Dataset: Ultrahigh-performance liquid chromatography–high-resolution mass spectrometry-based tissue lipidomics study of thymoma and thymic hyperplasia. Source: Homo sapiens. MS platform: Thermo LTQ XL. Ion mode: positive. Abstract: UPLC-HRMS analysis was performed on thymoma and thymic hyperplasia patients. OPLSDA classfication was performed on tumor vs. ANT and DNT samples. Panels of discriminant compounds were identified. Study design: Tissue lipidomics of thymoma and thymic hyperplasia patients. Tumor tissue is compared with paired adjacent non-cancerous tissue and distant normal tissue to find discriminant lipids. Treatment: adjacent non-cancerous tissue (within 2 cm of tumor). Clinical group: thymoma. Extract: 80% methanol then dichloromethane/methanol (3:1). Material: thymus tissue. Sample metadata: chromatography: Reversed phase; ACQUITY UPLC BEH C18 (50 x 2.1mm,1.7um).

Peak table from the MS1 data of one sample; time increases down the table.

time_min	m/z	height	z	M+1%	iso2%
3.45	102.126	1.1e4	-	-	-
3.45	102.129	1.1e4	-	-	-
3.45	102.126	8.2e3	-	-	-
3.51	123.091	8.1e3	-	-	-
3.58	429.415	7.1e3	-	-	-
3.60	670.468	7.0e4	1	34	6
3.60	698.499	4.8e4	1	32	9
3.65	384.337	1.3e4	-	-	-
3.67	125.986	4.6e4	-	-	-
3.67	187.126	1.4e4	-	-	-
3.67	110.060	1.3e4	-	-	-
3.70	442.353	1.0e4	-	-	-
3.77	448.391	7.0e4	1	15	-
3.79	469.364	1.4e4	1	22	-
3.79	104.070	1.4e4	-	-	-
3.79	492.440	1.3e4	1	32	-
3.81	447.382	1.1e4	-	-	-
3.82	556.528	1.5e4	1	29	-
3.88	451.377	1.7e4	-	-	-
3.88	452.383	1.1e4	-	-	-
3.88	198.109	8.9e3	-	-	-
3.89	469.307	1.7e4	1	30	-
3.89	504.439	1.5e4	1	28	-
3.89	499.387	7.1e3	1	50	-
3.91	532.471	1.0e4	1	24	-
3.93	431.366	1.0e4	1	28	-
3.93	814.690	8.8e3	-	-	-
3.98	242.175	1.1e4	-	-	-
4.01	802.594	7.2e3	1	38	-
4.03	332.331	1.3e4	-	-	-
4.05	438.502	9.8e3	-	-	-
4.08	448.390	1.4e4	-	-	-
4.08	384.362	1.1e4	-	-	-
4.08	429.392	7.7e3	-	-	-
4.10	368.352	2.4e4	1	17	-
4.12	382.404	9.2e3	1	28	-
4.17	171.149	7.8e4	-	-	-
4.17	535.398	1.2e4	1	31	-
4.17	591.476	1.1e4	1	30	-
4.24	538.518	1.3e4	1	29	-
4.25	462.146	5.1e4	1	19	-
4.25	452.384	1.6e4	-	-	-
4.25	429.415	1.2e4	-	-	-
4.27	384.336	1.7e4	-	-	-
4.27	198.112	9.2e3	-	-	-
4.27	429.393	8.6e3	-	-	-
4.30	804.552	2.1e4	1	53	15
4.34	384.323	7.2e3	-	-	-
4.36	116.143	4.7e4	-	-	-
4.36	358.368	3.4e4	-	-	-
4.36	670.467	1.8e4	1	35	-
4.37	698.497	1.2e4	1	55	-
4.37	368.425	8.3e3	-	-	-
4.37	419.351	8.0e3	-	-	-
4.39	338.330	8.5e3	-	-	-
4.41	384.336	2.1e4	1	37	-
4.42	722.679	1.7e4	1	50	-
4.44	386.348	1.6e4	1	13	13
4.46	544.457	7.8e4	1	21	-
4.46	521.379	1.1e4	1	40	-
4.48	384.365	7.8e3	-	-	-
4.51	402.349	2.1e4	1	18	-
4.53	436.341	3.0e4	-	-	-
4.53	854.567	1.2e4	1	58	-
4.54	800.578	1.3e4	-	-	-
4.56	485.466	8.2e3	1	26	-
4.60	876.557	8.5e3	1	43	-
4.61	457.435	2.2e4	-	-	-
4.63	447.383	3.8e4	1	14	-
4.65	678.506	1.3e4	1	49	-
4.66	184.170	2.2e4	-	-	-
4.73	396.419	1.6e4	1	35	-
4.75	431.411	1.9e4	-	-	-
4.78	429.415	9.0e3	-	-	-
4.78	701.586	8.8e3	1	46	-
4.82	754.537	3.6e4	1	38	11
4.85	198.109	8.3e3	-	-	-
4.88	429.420	7.4e3	-	-	-
4.95	120.044	1.7e4	-	-	-
4.97	726.528	1.9e4	1	38	-
4.99	698.499	4.6e4	1	37	8
4.99	1170.746	1.0e4	1	70	-
5.00	369.352	6.3e4	-	-	-
5.00	790.558	3.1e4	1	31	-
5.00	900.557	7.1e3	-	-	-
5.02	831.572	5.2e4	1	26	8
5.02	774.564	1.4e4	1	63	-
5.04	704.521	1.8e4	1	33	-
5.04	540.497	1.0e4	1	42	-
5.04	804.551	1.0e4	-	-	-
5.05	675.676	7.2e4	1	41	6
5.05	808.511	2.8e4	1	52	-
5.05	856.583	1.8e4	-	-	-
5.05	750.561	1.1e4	1	44	-
5.05	338.329	1.1e4	-	-	-
5.05	802.595	8.7e3	-	-	-
5.05	338.336	7.2e3	-	-	-
5.07	355.368	3.0e4	-	-	-
5.07	370.257	2.1e4	2	43	-
5.07	199.977	9.9e3	-	-	-
5.08	412.378	3.3e4	1	19	-
5.08	267.983	1.7e4	-	-	-
5.08	336.326	1.7e4	-	-	-
5.08	223.149	1.0e4	-	-	-
5.08	189.097	9.4e3	-	-	-
5.08	650.534	8.3e3	-	-	-
5.10	250.956	7.7e4	-	-	-
5.10	170.066	5.7e4	1	7	15
5.10	434.323	2.8e4	1	18	-
5.10	265.008	1.8e4	-	-	-
5.10	251.144	1.6e4	-	-	-
5.10	199.979	1.3e4	-	-	-
5.10	287.074	1.2e4	-	-	-
5.10	409.017	1.0e4	-	-	-
5.10	365.070	7.7e3	-	-	-
5.10	243.989	7.2e3	-	-	-
5.10	136.061	7.1e3	-	-	-
5.12	105.042	5.5e4	-	-	-
5.12	382.332	2.8e4	-	-	-
5.12	360.324	2.7e4	1	18	-
5.12	259.966	2.5e4	-	-	-
5.12	231.971	2.2e4	-	-	-
5.12	356.352	1.6e4	-	-	-
5.12	438.346	1.3e4	-	-	-
5.12	428.388	1.3e4	-	-	-
5.12	274.018	1.2e4	-	-	-
5.12	857.587	1.1e4	-	-	-
5.12	356.316	1.1e4	-	-	-
5.12	283.019	1.0e4	-	-	-
5.12	487.038	9.6e3	-	-	-
5.12	434.359	9.3e3	-	-	-
5.12	386.378	7.6e3	-	-	-
5.13	431.352	5.7e4	-	-	-
5.13	384.934	9.3e3	-	-	-
5.13	792.552	8.5e3	1	58	-
5.13	301.126	8.3e3	-	-	-
5.13	258.041	7.6e3	-	-	-
5.15	384.337	2.8e4	1	25	-
5.15	433.367	2.4e4	1	32	-
5.15	478.461	1.1e4	-	-	-
5.15	134.987	8.5e3	-	-	-
5.16	746.511	2.0e4	1	42	-
5.16	834.525	8.9e3	1	74	-
5.16	429.527	8.0e3	-	-	-
5.16	415.356	7.2e3	-	-	-
5.18	677.559	4.9e4	1	34	8
5.18	788.522	4.1e4	1	35	15
5.18	384.333	1.7e4	-	-	-
5.18	198.112	1.7e4	-	-	-
5.18	432.354	1.4e4	-	-	-
5.18	221.060	1.3e4	-	-	-
5.18	199.981	1.2e4	-	-	-
5.18	789.669	7.3e3	-	-	-
5.19	198.108	1.7e4	-	-	-
5.19	384.365	1.1e4	-	-	-
5.19	742.537	1.0e4	-	-	-
5.19	268.076	7.9e3	-	-	-
5.21	160.181	1.0e4	-	-	-
5.21	721.681	8.9e3	-	-	-
5.21	384.325	8.6e3	-	-	-
5.21	806.504	7.1e3	-	-	-
5.21	766.575	7.1e3	-	-	-
5.22	832.584	7.5e4	1	46	-
5.22	324.217	1.0e4	-	-	-
5.22	584.560	8.2e3	-	-	-
5.26	738.506	1.7e4	1	66	-
5.27	783.561	2.2e4	-	-	-
5.27	727.575	9.2e3	-	-	-
5.29	115.123	9.2e3	-	-	-
5.30	111.091	1.5e4	-	-	-
5.30	780.523	1.2e4	1	53	-
5.30	384.373	9.0e3	-	-	-
5.30	859.532	8.2e3	1	79	-
5.32	782.582	1.1e4	-	-	-
5.34	692.521	1.5e4	1	43	-
5.34	780.531	7.9e3	-	-	-
5.35	689.583	1.8e4	-	-	-
5.35	689.538	1.2e4	-	-	-
5.35	384.324	7.8e3	-	-	-
5.37	721.586	6.7e4	1	35	7
5.37	701.576	7.7e3	-	-	-
5.38	100.288	3.0e4	-	-	-
5.38	384.338	2.7e4	-	-	-
5.38	466.534	1.5e4	1	33	-
5.42	338.333	1.3e4	-	-	-
5.42	782.486	1.1e4	-	-	-
5.42	782.618	9.4e3	1	71	-
5.43	756.535	1.8e4	-	-	-
5.43	722.511	1.1e4	-	-	-
5.43	690.585	9.5e3	-	-	-
5.43	385.342	7.7e3	-	-	-
5.45	804.550	1.3e4	1	50	-
5.45	242.176	1.1e4	-	-	-
5.45	195.645	1.1e4	-	-	-
5.46	198.112	1.7e4	-	-	-
5.46	429.417	9.2e3	-	-	-
5.46	724.506	7.3e3	1	57	-
5.48	782.536	3.1e4	1	49	-
5.48	782.523	1.6e4	1	32	-
5.48	782.641	1.3e4	1	47	-
5.48	782.506	1.1e4	1	58	-
5.48	429.534	7.9e3	-	-	-
5.48	457.399	7.1e3	-	-	-
5.49	764.558	3.0e4	1	40	-
5.49	784.511	2.5e4	1	48	-
5.49	718.537	2.1e4	-	-	-
5.49	811.529	1.6e4	-	-	-
5.49	696.474	9.4e3	-	-	-
5.49	384.324	7.3e3	-	-	-
5.51	715.574	3.6e4	1	35	-
5.51	457.435	1.9e4	-	-	-
5.51	410.435	1.8e4	-	-	-
5.51	198.113	1.7e4	-	-	-
5.51	715.509	1.3e4	-	-	-
5.53	756.590	1.8e4	1	43	-
5.53	384.338	1.5e4	-	-	-
5.53	338.333	1.3e4	-	-	-
5.53	116.081	1.2e4	-	-	-
5.54	768.553	4.4e4	1	41	11
5.54	810.526	3.0e4	-	-	-
5.56	928.590	7.7e3	-	-	-
5.57	790.537	7.9e3	-	-	-
5.57	788.541	7.6e3	-	-	-
5.59	624.416	1.1e4	1	39	-
5.61	452.384	1.1e4	-	-	-
5.61	102.126	9.6e3	-	-	-
5.61	102.129	8.3e3	-	-	-
5.62	437.344	7.9e3	-	-	-
5.62	861.549	7.4e3	-	-	-
5.64	443.395	1.6e4	-	-	-
5.64	630.508	1.2e4	1	44	-
5.65	794.567	1.3e4	-	-	-
5.65	273.254	9.9e3	-	-	-
5.67	546.486	1.2e4	-	-	-
5.67	429.391	7.5e3	-	-	-
5.69	151.035	1.3e4	-	-	-
5.70	494.492	2.3e4	1	33	-
5.70	822.598	1.5e4	-	-	-
5.70	1192.800	8.5e3	1	67	-
5.72	772.526	3.3e4	1	45	11
5.72	586.437	1.4e4	1	34	-
5.72	631.495	1.0e4	1	56	-
5.75	445.367	4.5e4	-	-	-
5.78	369.352	8.3e4	1	18	-
5.78	790.573	2.7e4	1	44	-
5.80	786.527	6.7e4	-	-	-
5.80	572.488	3.7e4	1	24	-
5.80	431.411	1.9e4	-	-	-
5.80	198.116	1.5e4	-	-	-
5.80	446.370	1.1e4	-	-	-
5.82	828.549	1.1e4	1	60	-
5.82	199.982	9.5e3	-	-	-
5.82	806.642	9.4e3	1	42	-
5.83	806.528	1.9e4	1	29	35
5.85	714.507	6.0e4	1	39	-
5.85	810.590	2.0e4	-	-	-
5.85	807.601	1.9e4	-	-	-
5.86	1041.704	2.0e4	1	57	27
5.86	198.115	1.4e4	-	-	-
5.88	722.511	2.8e4	-	-	-
5.88	1194.815	1.7e4	1	78	29
5.88	427.389	1.2e4	-	-	-
5.90	770.568	3.7e4	1	47	12
5.90	691.574	9.9e3	1	46	-
5.91	384.337	1.9e4	-	-	-
5.91	554.477	1.6e4	1	36	-
5.91	160.181	7.9e3	-	-	-
5.93	723.514	1.0e4	-	-	-
5.94	858.599	2.3e4	1	55	13
5.94	338.334	7.3e3	-	-	-
5.96	810.526	2.5e4	-	-	-
5.98	905.593	1.2e4	1	26	-
5.98	384.329	9.0e3	-	-	-
5.99	384.338	1.7e4	1	25	-
5.99	750.562	1.3e4	1	49	-
5.99	708.509	8.3e3	-	-	-
5.99	429.420	7.9e3	-	-	-
6.01	890.573	3.2e4	1	40	19
6.02	767.686	2.4e4	-	-	-
6.02	572.442	1.3e4	1	28	-
6.04	703.523	4.9e4	-	-	-
6.06	903.594	1.0e4	-	-	-
6.06	703.793	8.9e3	-	-	-
6.07	706.597	2.4e4	1	40	-
6.07	703.443	2.1e4	3	75	-
6.07	703.714	1.8e4	1	36	47
6.07	1067.357	1.1e4	-	-	-
6.07	391.778	9.9e3	-	-	-
6.07	705.619	7.3e3	-	-	-
6.09	703.514	8.3e4	1	48	10
6.09	703.633	8.0e4	1	40	8
6.09	703.659	4.1e4	-	-	-
6.09	703.670	3.6e4	1	32	19
6.09	703.488	3.5e4	1	37	21
6.09	703.730	2.0e4	1	31	-
6.09	703.430	1.7e4	2	49	-
6.09	703.358	1.7e4	2	61	-
6.09	703.844	1.6e4	2	50	-
6.09	728.518	1.6e4	-	-	-
6.09	704.490	1.5e4	1	45	-
6.09	703.257	1.5e4	-	-	-
6.09	703.909	1.4e4	2	75	-
6.09	788.530	1.2e4	-	-	-
6.09	1073.830	1.1e4	2	113	-
6.09	704.400	9.9e3	3	87	-
6.09	703.175	9.0e3	-	-	-
6.09	704.165	9.0e3	3	143	-
6.09	715.565	8.8e3	-	-	-
6.09	703.238	8.7e3	-	-	-
6.09	703.944	8.3e3	3	84	-
6.09	702.576	8.0e3	-	-	-
6.09	1108.894	7.7e3	-	-	-
6.09	703.992	7.5e3	3	100	-
6.10	685.565	1.9e4	-	-	-
6.10	1066.835	1.6e4	2	155	-
6.10	176.022	1.6e4	-	-	-
6.10	703.314	1.3e4	2	98	-
6.10	703.326	1.3e4	2	109	-
6.10	703.804	1.2e4	2	68	-
6.10	703.278	1.2e4	2	124	-
6.10	703.815	1.1e4	2	93	-
6.10	703.288	7.6e3	1	71	-
6.12	741.529	7.2e4	1	31	10
6.12	773.537	6.5e4	1	43	12
6.12	722.546	5.3e4	2	67	-
6.12	715.551	3.6e4	2	83	-
6.12	175.896	3.4e4	2	12	-
6.12	704.620	3.4e4	-	-	-
6.12	708.557	1.7e4	-	-	-
6.12	176.147	1.6e4	-	-	-
6.12	704.444	1.3e4	-	-	-
6.12	703.336	1.1e4	2	127	-
6.12	799.910	1.1e4	-	-	-
6.12	703.875	9.3e3	3	78	-
6.12	727.044	7.8e3	-	-	-
6.12	813.529	7.1e3	-	-	-
6.13	198.112	2.5e4	-	-	-
6.13	841.523	1.3e4	1	51	-
6.13	429.529	1.2e4	-	-	-
6.13	703.915	1.1e4	2	85	-
6.13	704.470	1.0e4	-	-	-
6.13	704.019	1.0e4	3	87	-
6.13	703.934	9.9e3	3	71	-
6.13	907.515	9.4e3	-	-	-
6.13	704.031	9.0e3	3	97	-
6.13	703.950	8.2e3	3	66	-
6.13	966.433	7.9e3	-	-	-
6.13	703.247	7.5e3	-	-	-
6.13	703.981	7.1e3	3	138	-
6.15	703.526	8.0e4	1	36	9
6.15	703.624	6.5e4	1	48	-
6.15	787.528	4.2e4	-	-	-
6.15	371.265	3.8e4	1	13	-
6.15	703.397	1.9e4	2	59	-
6.15	714.556	1.8e4	2	74	-
6.15	703.411	1.8e4	3	118	-
6.15	703.433	1.5e4	3	104	-
6.15	705.750	1.0e4	-	-	-
6.15	686.569	8.9e3	-	-	-
6.15	703.959	7.5e3	3	72	-
6.15	705.394	7.3e3	-	-	-
6.16	703.616	8.3e4	-	-	-
6.16	703.652	3.9e4	1	44	17
6.16	808.571	3.6e4	-	-	-
6.16	703.674	3.1e4	1	44	20
6.16	704.667	1.7e4	1	36	-
6.16	703.304	1.4e4	1	50	-
6.16	703.858	1.0e4	3	64	-
6.16	706.507	9.9e3	-	-	-
6.16	729.522	7.1e3	-	-	-
6.18	703.643	5.7e4	1	40	11
6.18	199.978	1.5e4	-	-	-
6.18	771.548	1.3e4	1	51	-
6.19	371.766	1.6e4	2	33	-
6.19	776.577	1.2e4	1	38	-
6.21	768.689	1.1e4	-	-	-
6.21	793.591	1.1e4	-	-	-
6.23	698.514	2.8e4	-	-	-
6.23	558.485	1.8e4	1	39	-
6.23	581.560	1.1e4	-	-	-
6.24	518.491	1.5e4	-	-	-
6.24	703.695	1.1e4	-	-	-
6.26	732.524	1.9e4	-	-	-
6.26	703.446	1.0e4	-	-	-
6.26	919.843	8.0e3	-	-	-
6.26	721.585	7.5e3	-	-	-
6.27	762.548	1.1e4	-	-	-
6.27	783.483	8.1e3	-	-	-
6.29	782.518	5.4e4	1	43	-
6.29	768.591	3.1e4	1	53	16
6.29	754.536	2.4e4	1	46	-
6.29	782.444	2.3e4	1	40	-
6.29	424.451	2.1e4	-	-	-
6.29	782.459	1.4e4	1	79	-
6.29	783.698	1.2e4	-	-	-
6.29	755.050	1.0e4	-	-	-
6.29	770.509	7.1e3	-	-	-
6.30	782.638	5.4e4	1	48	-
6.30	198.115	2.5e4	-	-	-
6.30	199.983	1.6e4	-	-	-
